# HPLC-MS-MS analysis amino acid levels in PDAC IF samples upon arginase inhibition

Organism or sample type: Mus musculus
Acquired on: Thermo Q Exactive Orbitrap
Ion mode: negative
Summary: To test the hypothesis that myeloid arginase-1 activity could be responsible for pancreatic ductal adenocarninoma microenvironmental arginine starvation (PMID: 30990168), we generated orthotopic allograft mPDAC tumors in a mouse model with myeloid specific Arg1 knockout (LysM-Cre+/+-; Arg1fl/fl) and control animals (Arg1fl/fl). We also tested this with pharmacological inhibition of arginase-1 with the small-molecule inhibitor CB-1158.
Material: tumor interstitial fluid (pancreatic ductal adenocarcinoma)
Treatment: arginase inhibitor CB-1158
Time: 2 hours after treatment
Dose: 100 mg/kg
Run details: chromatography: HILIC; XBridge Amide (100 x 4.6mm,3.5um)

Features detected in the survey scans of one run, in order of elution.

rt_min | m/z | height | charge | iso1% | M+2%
4.46 | 183.049 | 4.3e4 | - | - | -
4.46 | 196.843 | 2.5e4 | - | - | -
4.49 | 165.838 | 4.2e4 | - | - | -
4.49 | 170.833 | 3.2e4 | - | - | -
4.49 | 334.914 | 2.9e4 | - | - | -
4.49 | 113.061 | 2.6e4 | - | - | -
4.49 | 157.911 | 2.2e4 | - | - | -
4.51 | 163.841 | 5.4e4 | - | - | -
4.51 | 353.074 | 4.6e4 | - | - | -
4.51 | 117.071 | 4.1e4 | - | - | -
4.51 | 190.859 | 4.1e4 | - | - | -
4.51 | 336.911 | 3.1e4 | - | - | -
4.51 | 192.067 | 2.2e4 | - | - | -
4.54 | 126.901 | 5.5e4 | - | - | -
4.54 | 228.799 | 2.6e4 | - | - | -
4.56 | 259.813 | 1.2e5 | - | - | -
4.56 | 261.813 | 1.1e5 | - | - | -
4.56 | 114.936 | 7.1e4 | - | - | -
4.56 | 148.970 | 3.1e4 | - | - | -
4.56 | 226.830 | 3.0e4 | - | - | -
4.56 | 112.999 | 2.5e4 | - | - | -
4.58 | 300.922 | 7.7e5 | 1 | 7 | -
4.58 | 110.976 | 5.9e5 | - | - | -
4.58 | 175.025 | 7.0e4 | - | - | -
4.58 | 255.822 | 2.9e4 | - | - | -
4.58 | 96.970 | 2.8e4 | - | - | -
4.58 | 192.856 | 2.8e4 | - | - | -
4.61 | 197.808 | 2.7e5 | - | - | -
4.61 | 195.811 | 2.0e5 | - | - | -
4.61 | 199.805 | 1.4e5 | - | - | -
4.61 | 156.998 | 8.0e4 | - | - | -
4.61 | 182.930 | 4.7e4 | - | - | -
4.61 | 384.248 | 3.2e4 | - | - | -
4.61 | 257.819 | 3.2e4 | - | - | -
4.61 | 135.945 | 2.4e4 | - | - | -
4.63 | 224.804 | 1.8e5 | - | - | -
4.63 | 226.801 | 1.2e5 | - | - | -
4.63 | 316.739 | 1.1e5 | - | - | -
4.63 | 141.023 | 8.6e4 | - | - | -
4.63 | 130.992 | 7.6e4 | - | - | -
